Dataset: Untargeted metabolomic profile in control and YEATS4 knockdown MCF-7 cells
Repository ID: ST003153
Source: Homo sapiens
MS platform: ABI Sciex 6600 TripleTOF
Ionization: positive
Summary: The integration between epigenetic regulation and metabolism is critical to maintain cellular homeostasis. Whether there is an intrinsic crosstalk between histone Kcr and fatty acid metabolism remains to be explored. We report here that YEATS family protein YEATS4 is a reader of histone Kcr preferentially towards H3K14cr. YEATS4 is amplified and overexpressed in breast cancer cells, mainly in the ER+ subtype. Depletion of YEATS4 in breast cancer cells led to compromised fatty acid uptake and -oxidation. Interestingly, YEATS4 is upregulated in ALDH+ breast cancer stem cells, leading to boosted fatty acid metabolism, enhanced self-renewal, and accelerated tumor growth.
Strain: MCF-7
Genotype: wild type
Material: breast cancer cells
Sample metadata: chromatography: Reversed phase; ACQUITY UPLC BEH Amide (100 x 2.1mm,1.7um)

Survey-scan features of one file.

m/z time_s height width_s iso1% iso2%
549.508 81 1.6e3 10 46 -
211.116 83 3.7e3 9 17 -
217.114 83 3.0e3 52 - -
262.247 84 1.9e3 7 - -
285.108 84 1.9e3 50 - -
857.628 84 1.3e3 6 - -
296.145 85 2.4e3 17 - -
830.604 85 7.7e3 25 - -
842.604 85 1.4e3 27 - -
107.052 86 2.3e3 34 - -
314.105 86 2.2e3 8 28 -
890.699 86 1.4e3 27 - -
818.603 87 3.5e3 18 56 -
309.149 87 2.9e3 24 - -
888.677 87 1.4e3 8 - -
860.651 87 8.2e3 25 - -
828.585 88 3.1e3 25 - -
327.213 88 1.7e3 21 - -
822.634 89 4.3e3 21 48 -
344.241 89 3.2e3 21 21 -
385.288 89 3.0e3 23 32 -
848.651 89 2.0e3 21 67 -
861.655 89 4.8e3 22 - -
820.618 89 4.7e3 20 52 -
147.082 89 2.0e3 9 - -
72.083 89 1.9e3 8 - -
557.310 89 1.8e3 17 - -
790.571 90 1.2e4 20 - -
83.062 90 2.6e3 7 - -
124.090 91 4.2e3 20 - -
722.591 91 1.5e3 9 - -
796.617 92 7.7e3 18 - -
824.646 92 1.3e3 14 - -
135.059 93 4.4e3 8 - -
107.063 93 3.7e3 9 - -
288.208 93 1.7e3 7 21 -
811.637 93 1.2e4 22 - -
153.070 93 1.1e4 8 8 -
791.575 93 5.9e3 21 - -
272.305 93 2.6e3 18 19 -
792.586 93 1.1e4 18 - -
258.169 93 2.2e3 11 - -
794.602 94 1.2e4 16 46 -
837.654 94 1.1e4 22 37 13
173.076 94 1.6e3 53 - -
97.042 94 1.5e3 6 - -
801.650 94 1.3e3 16 - -
244.272 95 1.2e4 21 21 -
793.590 95 5.8e3 18 - -
763.543 95 4.3e3 12 - -
797.620 95 3.6e3 20 - -
625.543 95 3.4e3 19 47 -
798.632 95 3.4e3 21 56 -
538.182 95 1.9e3 8 - -
812.647 96 6.7e3 20 40 -
623.527 96 2.4e3 24 49 -
282.288 96 2.3e3 8 32 -
814.665 97 2.6e3 16 58 -
802.569 97 3.3e3 16 55 -
300.301 97 2.8e3 6 24 -
739.541 98 1.1e4 17 - -
161.097 99 4.9e3 8 9 -
800.648 99 2.5e3 15 - -
599.526 99 1.4e3 18 - -
144.070 99 9.1e3 8 - -
74.062 99 9.1e3 5 5 -
740.551 100 1.3e4 23 45 -
61.041 100 2.7e3 5 - -
163.047 100 1.3e3 4 - -
770.601 101 1.2e4 15 45 -
432.296 101 3.9e3 8 30 -
597.510 101 2.9e3 11 - -
776.552 101 2.7e3 14 - -
202.187 101 2.5e3 10 19 -
595.497 101 1.5e3 8 37 -
168.071 102 1.2e4 11 - -
736.522 102 1.1e4 13 - -
83.012 102 1.8e3 9 - -
237.204 103 1.6e3 14 28 -
777.558 103 1.5e3 16 - -
246.161 104 6.2e3 7 17 8
737.525 104 5.6e3 13 - -
796.560 104 3.4e3 11 59 -
122.064 104 2.1e3 11 - -
598.515 104 1.4e3 11 - -
339.302 104 5.1e3 15 - -
757.268 104 1.5e3 9 - -
743.573 105 5.3e3 13 - -
712.521 105 3.7e3 16 - -
253.118 107 1.5e3 17 - -
284.341 107 1.3e3 26 - -
742.566 107 9.6e3 13 - -
476.325 107 3.8e3 9 32 -
750.539 107 2.4e3 17 51 -
801.573 107 2.0e3 10 - -
730.325 108 5.1e3 9 - -
575.525 108 3.5e3 14 - -
710.505 108 3.0e3 16 54 -
538.186 108 2.5e3 39 - -
803.585 108 2.5e3 8 - -
576.528 108 2.3e3 8 - -
268.156 108 2.1e3 5 - -
326.390 108 2.1e3 3 - -
573.511 108 1.7e3 5 35 -
842.599 108 1.7e3 3 59 -
713.524 108 1.6e3 14 - -
83.062 108 1.5e3 8 - -
729.554 109 1.3e4 14 - -
1095.343 109 1.5e3 4 - -
819.584 109 1.4e3 14 - -
714.535 109 8.0e3 14 57 -
564.378 109 2.2e3 17 - -
751.549 109 1.3e3 9 - -
267.154 110 9.6e3 17 16 9
776.616 110 3.5e3 6 - -
770.539 110 3.4e3 8 74 -
549.507 110 1.7e3 11 - -
722.588 110 4.3e3 16 - -
547.495 110 2.6e3 11 42 -
818.626 110 1.4e3 6 - -
125.074 110 1.4e3 5 - -
223.106 110 1.3e3 10 - -
737.540 111 3.0e3 4 49 -
391.299 111 1.6e3 47 - -
724.523 112 2.4e3 11 56 -
340.272 112 2.3e3 13 - -
824.613 112 2.3e3 15 - -
685.231 112 1.8e3 19 - -
280.173 112 1.8e3 23 - -
327.023 112 1.7e3 8 - -
691.538 112 1.1e4 10 - -
698.506 112 3.0e3 3 - -
771.541 112 2.2e3 8 - -
332.346 112 2.2e3 6 - -
548.494 112 1.5e3 6 - -
686.502 112 1.5e3 11 53 -
252.118 112 1.3e3 9 - -
665.521 113 3.8e3 10 - -
520.354 113 3.7e3 9 22 -
790.591 113 2.5e3 7 - -
368.439 113 2.4e3 5 33 -
611.215 113 2.3e3 5 - -
800.610 113 2.2e3 19 - -
799.603 113 2.1e3 8 - -
686.230 113 1.6e3 15 - -
251.008 113 1.4e3 2 - -
116.073 114 2.0e3 8 - -
765.557 114 2.4e3 4 - -
246.161 114 2.1e3 12 - -
713.526 114 1.9e3 6 - -
316.295 114 1.8e3 9 - -
660.487 114 1.7e3 9 37 -
291.284 114 1.6e3 17 - -
822.594 114 1.5e3 11 - -
298.357 115 6.8e3 4 27 -
329.017 115 1.6e3 58 - -
147.085 115 1.3e3 20 - -
662.506 116 5.6e3 7 46 -
312.374 116 3.7e3 3 - -
698.500 116 3.4e3 9 48 -
674.501 116 2.8e3 8 59 -
371.330 116 2.6e3 57 - -
313.285 116 2.5e3 7 24 -
311.270 116 2.4e3 10 - -
790.579 116 2.2e3 6 - -
539.298 116 1.7e3 12 - -
791.594 116 1.7e3 7 - -
803.629 116 1.5e3 10 - -
664.516 117 6.7e3 10 - -
244.271 117 5.0e3 4 - -
169.138 117 1.8e3 24 - -
284.341 117 7.0e3 3 - -
151.063 117 1.9e3 16 - -
557.309 117 1.7e3 14 - -
160.047 117 1.5e3 15 - -
329.015 117 1.4e3 12 - -
650.502 118 1.3e4 7 41 11
648.484 118 2.5e3 6 38 -
221.102 118 1.4e3 9 - -
256.310 119 7.6e3 4 21 -
798.596 119 3.1e3 14 50 -
802.627 119 2.6e3 14 - -
751.600 119 1.6e3 10 - -
167.086 119 4.3e3 17 - -
107.052 119 2.7e3 16 - -
132.048 119 2.3e3 19 - -
796.580 119 2.2e3 8 54 -
272.306 119 1.5e3 7 - -
336.187 120 3.3e3 3 25 -
908.656 121 5.6e3 3 54 -
511.323 121 2.6e3 9 28 -
770.552 121 2.4e3 8 - -
112.054 121 2.2e3 16 - -
533.309 121 1.8e3 3 23 -
878.604 121 1.4e3 4 64 -
111.058 121 1.2e4 44 - -
854.605 121 7.5e3 5 50 -
208.177 121 7.2e3 13 16 -
81.047 121 3.8e3 17 - -
910.668 121 3.6e3 3 48 -
